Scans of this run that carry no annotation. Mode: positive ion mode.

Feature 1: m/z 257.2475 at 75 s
177.164 [73]; 187.027 [68]; 189.165 [81]; 220.042 [72]; 223.045 [100]; 238.219 [97]; 240.976 [97]; 243.221 [25]

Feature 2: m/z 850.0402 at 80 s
106.025 [4]; 187.112 [4]; 208.089 [4]; 226.105 [4]; 227.925 [5]; 228.122 [30]; 228.160 [6]; 228.903 [3]; 229.119 [8]; 256.113 [5]; 257.231 [4]; 454.940 [4]; 501.789 [4]; 521.964 [4]; 537.731 [3]; 565.964 [5]; 633.704 [5]; 644.012 [4]; 645.760 [5]; 649.862 [4]; 659.084 [4]; 661.043 [5]; 696.375 [4]; 701.372 [5]; 703.831 [3]; 705.069 [5]; 750.836 [4]; 753.880 [5]; 788.778 [4]; 790.221 [4]; 808.003 [100]; 808.101 [4]; 808.144 [4]; 809.002 [15]; 810.008 [5]; 850.046 [79]

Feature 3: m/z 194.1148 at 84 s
89.057 [23]; 98.056 [21]; 133.083 [11]; 194.118 [100]

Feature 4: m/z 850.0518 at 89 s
226.935 [17]; 228.118 [37]; 228.143 [23]; 229.129 [41]; 310.041 [27]; 315.934 [31]; 344.934 [19]; 396.979 [15]; 451.938 [13]; 471.943 [13]; 497.943 [4]; 563.969 [31]; 627.661 [12]; 655.966 [40]; 669.004 [16]; 676.977 [22]; 727.648 [11]; 728.846 [19]; 788.808 [15]; 794.606 [33]; 807.987 [100]; 808.048 [35]; 809.006 [10]; 810.030 [21]

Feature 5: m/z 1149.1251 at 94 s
170.077 [8]; 227.111 [10]; 228.119 [100]; 229.134 [11]; 230.124 [2]; 645.028 [8]; 652.955 [6]; 746.834 [4]; 876.710 [12]; 948.677 [8]; 982.369 [6]; 1021.633 [7]

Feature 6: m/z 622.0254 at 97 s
164.956 [2]; 167.942 [2]; 267.938 [3]; 289.954 [4]; 291.942 [3]; 292.842 [3]; 294.953 [3]; 310.016 [2]; 330.018 [5]; 333.948 [3]; 340.041 [3]; 351.956 [2]; 352.961 [4]; 366.844 [3]; 373.970 [3]; 395.963 [4]; 440.069 [1]; 440.507 [1]; 477.998 [4]; 538.018 [3]; 540.005 [11]; 567.161 [2]; 619.474 [2]; 619.547 [1]; 620.045 [1]; 622.030 [100]

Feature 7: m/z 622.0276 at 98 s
168.007 [4]; 227.961 [4]; 230.926 [4]; 245.940 [6]; 254.933 [4]; 267.940 [2]; 269.943 [3]; 270.976 [3]; 285.952 [4]; 294.929 [4]; 318.978 [3]; 331.952 [6]; 336.958 [2]; 343.815 [4]; 349.958 [3]; 351.947 [5]; 356.974 [4]; 393.976 [11]; 400.862 [4]; 413.975 [12]; 415.967 [2]; 445.967 [4]; 476.001 [2]; 480.783 [1]; 495.989 [1]; 539.999 [4]; 592.862 [2]; 602.025 [2]; 619.136 [3]; 622.033 [100]

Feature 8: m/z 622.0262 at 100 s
208.095 [5]; 227.924 [6]; 229.920 [5]; 246.981 [3]; 252.942 [6]; 254.932 [2]; 266.932 [2]; 271.970 [3]; 287.955 [6]; 289.946 [3]; 290.925 [4]; 328.018 [2]; 329.955 [4]; 331.959 [3]; 377.966 [4]; 393.971 [13]; 455.977 [4]; 478.002 [3]; 478.994 [5]; 495.991 [3]; 496.024 [4]; 518.833 [4]; 526.934 [4]; 540.006 [6]; 558.021 [3]; 584.296 [3]; 622.029 [100]

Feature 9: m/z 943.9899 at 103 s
228.118 [10]; 437.855 [6]; 562.976 [2]; 627.023 [7]; 766.877 [5]; 820.421 [5]; 943.996 [100]

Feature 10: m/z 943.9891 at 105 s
229.132 [19]; 349.213 [15]; 498.871 [13]; 557.931 [12]; 585.628 [9]; 649.685 [9]; 739.781 [20]; 839.424 [16]; 901.747 [8]; 911.844 [5]; 935.670 [5]; 943.990 [100]

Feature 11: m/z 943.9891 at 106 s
228.096 [9]; 379.009 [15]; 538.185 [11]; 678.624 [8]; 709.859 [8]; 740.402 [5]; 749.961 [19]; 770.712 [10]; 888.964 [8]; 943.993 [100]

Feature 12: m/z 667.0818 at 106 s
210.940 [11]; 248.914 [13]; 274.922 [8]; 289.935 [14]; 310.997 [3]; 359.891 [13]; 393.972 [8]; 409.022 [14]; 415.948 [11]; 439.313 [8]; 455.978 [9]; 475.035 [11]; 477.986 [5]; 540.007 [31]; 558.005 [12]; 575.098 [11]; 576.689 [8]; 622.028 [100]; 622.076 [27]; 623.018 [25]; 624.034 [6]; 624.792 [9]

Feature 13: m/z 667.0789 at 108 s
148.963 [6]; 206.973 [7]; 229.948 [10]; 248.912 [8]; 278.025 [8]; 306.774 [2]; 332.963 [6]; 353.953 [15]; 362.997 [7]; 393.977 [6]; 395.973 [4]; 438.788 [5]; 455.987 [12]; 457.075 [3]; 475.994 [6]; 478.013 [5]; 552.048 [3]; 579.803 [3]; 604.730 [5]; 622.034 [100]; 623.048 [10]

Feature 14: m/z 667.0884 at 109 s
204.964 [5]; 254.921 [8]; 309.949 [6]; 353.984 [7]; 393.965 [7]; 431.867 [8]; 445.265 [9]; 539.996 [11]; 540.036 [10]; 558.003 [7]; 599.874 [8]; 622.028 [100]; 623.036 [33]; 624.265 [4]; 624.699 [3]; 639.035 [2]

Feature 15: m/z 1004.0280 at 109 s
393.931 [6]; 497.778 [2]; 506.994 [8]; 576.930 [6]; 799.757 [6]; 876.429 [12]; 881.798 [7]; 943.901 [6]; 943.984 [100]; 944.291 [6]; 945.016 [9]; 945.985 [18]; 947.007 [2]

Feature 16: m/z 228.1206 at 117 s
97.100 [11]; 185.098 [9]; 187.958 [14]; 228.119 [100]

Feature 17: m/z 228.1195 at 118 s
198.132 [24]; 228.120 [100]

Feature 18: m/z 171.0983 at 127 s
108.007 [9]; 144.043 [11]; 144.106 [10]; 153.091 [2]; 154.965 [10]; 171.101 [100]

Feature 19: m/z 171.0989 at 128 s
131.146 [11]; 140.046 [10]; 153.056 [15]; 171.100 [100]

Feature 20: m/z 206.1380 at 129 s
102.050 [11]; 170.113 [11]; 170.124 [10]; 188.125 [11]; 206.135 [100]

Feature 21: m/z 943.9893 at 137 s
342.064 [19]; 472.850 [16]; 488.790 [8]; 532.821 [10]; 536.126 [7]; 548.859 [8]; 609.789 [15]; 630.169 [13]; 636.624 [17]; 645.961 [12]; 814.052 [10]; 889.132 [10]; 943.987 [100]

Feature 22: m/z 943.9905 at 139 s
313.869 [28]; 405.879 [21]; 517.058 [33]; 519.179 [34]; 571.077 [11]; 604.857 [22]; 613.096 [25]; 656.755 [24]; 658.335 [17]; 762.884 [28]; 765.698 [14]; 771.027 [16]; 852.777 [19]; 866.147 [23]; 898.900 [20]; 943.992 [100]

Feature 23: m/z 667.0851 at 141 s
158.019 [8]; 188.011 [7]; 226.913 [5]; 233.152 [7]; 288.924 [7]; 358.195 [9]; 373.966 [12]; 414.013 [11]; 431.122 [7]; 447.098 [6]; 455.985 [10]; 477.011 [5]; 477.999 [8]; 512.248 [3]; 540.014 [9]; 545.031 [7]; 574.074 [5]; 599.067 [7]; 621.963 [7]; 622.030 [100]; 623.040 [6]; 624.042 [5]; 632.999 [3]

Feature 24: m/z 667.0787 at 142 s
243.101 [12]; 243.942 [7]; 278.848 [9]; 292.926 [10]; 329.099 [10]; 362.179 [8]; 362.283 [8]; 463.109 [5]; 465.820 [5]; 480.991 [10]; 530.008 [16]; 575.949 [3]; 621.975 [8]; 622.033 [100]; 622.241 [6]; 623.018 [13]; 624.031 [3]

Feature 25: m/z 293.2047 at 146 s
188.126 [92]; 242.032 [20]; 247.235 [3]; 247.717 [8]; 247.750 [4]; 247.814 [5]; 248.144 [100]; 248.996 [6]; 249.150 [16]; 267.151 [24]; 268.116 [17]; 275.227 [12]

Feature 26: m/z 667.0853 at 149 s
162.070 [12]; 234.017 [12]; 310.784 [12]; 320.867 [8]; 345.975 [9]; 350.952 [9]; 352.028 [8]; 393.960 [10]; 395.960 [12]; 458.924 [9]; 484.814 [8]; 495.029 [14]; 498.807 [8]; 499.578 [9]; 506.863 [8]; 538.019 [6]; 546.057 [9]; 560.855 [5]; 570.033 [12]; 582.774 [3]; 592.946 [13]; 603.140 [8]; 622.025 [100]; 622.105 [20]; 622.975 [8]; 623.032 [13]

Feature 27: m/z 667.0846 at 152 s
241.939 [7]; 243.954 [6]; 248.917 [2]; 263.117 [8]; 290.924 [9]; 295.185 [4]; 311.935 [2]; 328.852 [9]; 350.953 [6]; 364.147 [8]; 414.007 [8]; 415.974 [8]; 455.979 [7]; 465.022 [5]; 483.866 [8]; 540.001 [10]; 617.845 [5]; 621.793 [4]; 622.029 [100]; 623.026 [10]; 653.862 [11]

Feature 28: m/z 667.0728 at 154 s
201.976 [8]; 208.888 [8]; 311.976 [11]; 351.953 [17]; 393.959 [8]; 413.966 [10]; 418.918 [5]; 433.982 [9]; 444.938 [12]; 477.995 [18]; 478.973 [17]; 540.994 [6]; 553.735 [12]; 558.025 [7]; 567.912 [19]; 575.807 [15]; 577.083 [16]; 578.077 [10]; 579.107 [12]; 600.459 [9]; 613.851 [10]; 622.023 [100]; 622.191 [7]; 623.039 [26]; 623.094 [7]; 624.136 [4]

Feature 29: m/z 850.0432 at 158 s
205.044 [14]; 228.122 [19]; 234.013 [22]; 349.858 [11]; 411.951 [13]; 413.076 [14]; 451.971 [17]; 527.125 [12]; 538.837 [19]; 541.969 [12]; 561.881 [4]; 568.170 [27]; 603.953 [6]; 604.665 [3]; 650.879 [22]; 675.966 [14]; 774.803 [8]; 776.130 [35]; 807.898 [13]; 807.998 [100]; 850.054 [54]

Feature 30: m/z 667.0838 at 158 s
229.921 [8]; 247.927 [11]; 248.908 [10]; 264.092 [4]; 272.974 [6]; 309.781 [4]; 367.184 [6]; 394.965 [6]; 403.868 [5]; 461.826 [9]; 475.981 [8]; 478.008 [7]; 482.979 [6]; 486.788 [9]; 495.882 [4]; 527.193 [4]; 540.013 [5]; 547.811 [6]; 548.806 [6]; 577.094 [8]; 581.978 [7]; 622.034 [100]; 623.038 [15]; 624.036 [6]; 625.034 [6]; 629.827 [8]; 636.137 [6]; 653.099 [7]

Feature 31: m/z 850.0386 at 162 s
200.868 [35]; 227.001 [29]; 229.121 [21]; 236.251 [5]; 463.139 [22]; 563.960 [21]; 608.728 [16]; 675.996 [20]; 687.158 [9]; 688.726 [36]; 721.803 [33]; 729.638 [23]; 755.118 [27]; 767.915 [6]; 773.107 [28]; 776.370 [33]; 808.029 [100]; 809.315 [7]; 811.315 [12]; 815.849 [16]; 815.980 [14]; 846.615 [17]; 850.036 [55]

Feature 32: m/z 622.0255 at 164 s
208.097 [3]; 227.970 [5]; 250.982 [2]; 267.002 [4]; 269.950 [4]; 291.940 [10]; 302.012 [2]; 307.917 [4]; 313.211 [3]; 328.951 [3]; 331.995 [3]; 336.948 [3]; 349.967 [3]; 371.972 [3]; 372.917 [2]; 372.954 [3]; 379.065 [3]; 393.972 [3]; 395.835 [4]; 410.963 [5]; 411.966 [4]; 416.945 [3]; 457.987 [3]; 478.973 [3]; 530.100 [2]; 539.017 [3]; 539.819 [2]; 540.008 [8]; 541.011 [4]; 558.967 [4]; 561.480 [4]; 564.745 [3]; 573.290 [4]; 576.710 [3]; 583.040 [3]; 622.032 [100]

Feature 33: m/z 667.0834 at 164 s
185.916 [7]; 226.921 [14]; 247.951 [13]; 290.924 [8]; 311.947 [11]; 322.975 [7]; 393.952 [3]; 400.979 [9]; 411.986 [8]; 416.983 [9]; 438.206 [4]; 466.928 [8]; 485.363 [2]; 500.222 [8]; 520.004 [8]; 540.022 [12]; 545.732 [5]; 558.012 [10]; 622.029 [100]; 623.033 [9]; 623.077 [5]; 624.852 [8]

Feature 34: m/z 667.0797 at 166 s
226.105 [13]; 228.145 [3]; 229.925 [13]; 241.143 [6]; 267.942 [12]; 291.939 [8]; 297.917 [3]; 312.884 [11]; 331.953 [7]; 352.836 [8]; 356.958 [5]; 390.862 [10]; 392.796 [8]; 409.005 [9]; 423.960 [10]; 478.150 [2]; 540.010 [6]; 540.994 [9]; 557.716 [11]; 578.497 [7]; 606.096 [8]; 622.030 [100]; 622.377 [4]; 623.032 [7]; 625.776 [7]

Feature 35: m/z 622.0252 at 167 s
167.938 [5]; 190.021 [4]; 247.903 [4]; 248.914 [4]; 265.944 [4]; 269.931 [6]; 270.968 [6]; 271.927 [6]; 287.942 [5]; 291.931 [5]; 291.981 [7]; 309.945 [3]; 312.153 [1]; 316.937 [2]; 329.965 [4]; 331.968 [14]; 347.935 [4]; 350.075 [5]; 352.019 [5]; 354.940 [4]; 406.122 [9]; 413.982 [6]; 455.987 [7]; 458.926 [5]; 475.811 [5]; 477.999 [4]; 480.031 [3]; 494.736 [5]; 527.055 [3]; 538.714 [3]; 540.014 [8]; 582.062 [5]; 582.945 [3]; 603.237 [8]; 615.675 [3]; 622.034 [100]

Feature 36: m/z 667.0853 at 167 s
157.077 [22]; 287.945 [10]; 313.971 [3]; 360.787 [13]; 393.957 [7]; 412.919 [13]; 425.775 [17]; 455.990 [12]; 477.999 [13]; 485.184 [15]; 508.192 [13]; 509.149 [12]; 534.230 [7]; 548.837 [13]; 581.008 [13]; 591.031 [9]; 597.180 [13]; 621.953 [3]; 622.033 [100]; 622.153 [10]; 623.018 [16]; 625.024 [14]; 631.143 [8]; 635.809 [18]

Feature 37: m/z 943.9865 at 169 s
146.167 [19]; 228.124 [11]; 241.109 [6]; 296.175 [9]; 377.961 [10]; 438.999 [8]; 541.870 [8]; 579.204 [7]; 603.964 [8]; 625.929 [8]; 706.765 [9]; 718.094 [8]; 725.781 [9]; 726.100 [16]; 757.753 [8]; 819.024 [6]; 846.054 [8]; 854.421 [8]; 901.956 [3]; 943.997 [100]

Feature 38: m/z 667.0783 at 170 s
227.931 [10]; 243.947 [11]; 248.917 [6]; 332.047 [6]; 352.027 [8]; 393.968 [6]; 403.860 [10]; 413.965 [6]; 455.949 [3]; 456.007 [5]; 540.007 [12]; 572.980 [3]; 620.657 [9]; 622.026 [100]; 623.044 [4]; 631.892 [10]; 653.296 [5]

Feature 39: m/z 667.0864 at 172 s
80.949 [15]; 83.018 [22]; 208.104 [28]; 325.918 [12]; 336.958 [12]; 354.066 [20]; 373.973 [3]; 388.852 [13]; 392.914 [12]; 393.967 [18]; 394.977 [13]; 470.159 [12]; 475.982 [16]; 478.000 [20]; 481.942 [8]; 519.894 [10]; 520.996 [15]; 544.024 [12]; 551.973 [19]; 585.801 [9]; 587.975 [17]; 622.031 [100]; 623.017 [15]; 664.008 [11]

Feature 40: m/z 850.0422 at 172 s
143.052 [25]; 201.003 [15]; 229.124 [48]; 325.958 [17]; 340.741 [12]; 358.006 [23]; 360.930 [11]; 451.962 [16]; 461.984 [27]; 465.058 [19]; 471.962 [18]; 496.994 [23]; 513.967 [14]; 534.885 [17]; 601.861 [14]; 635.967 [23]; 642.903 [24]; 656.985 [13]; 675.857 [33]; 675.970 [43]; 681.770 [14]; 686.138 [11]; 724.944 [19]; 733.710 [6]; 734.777 [16]; 782.880 [17]; 808.002 [100]; 809.018 [28]; 826.135 [11]; 850.040 [63]

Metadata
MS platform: maXis
Preparation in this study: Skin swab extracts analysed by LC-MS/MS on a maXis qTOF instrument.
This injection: material: Aveeno body product (lotion); run type: standard
Dataset: skin swabs
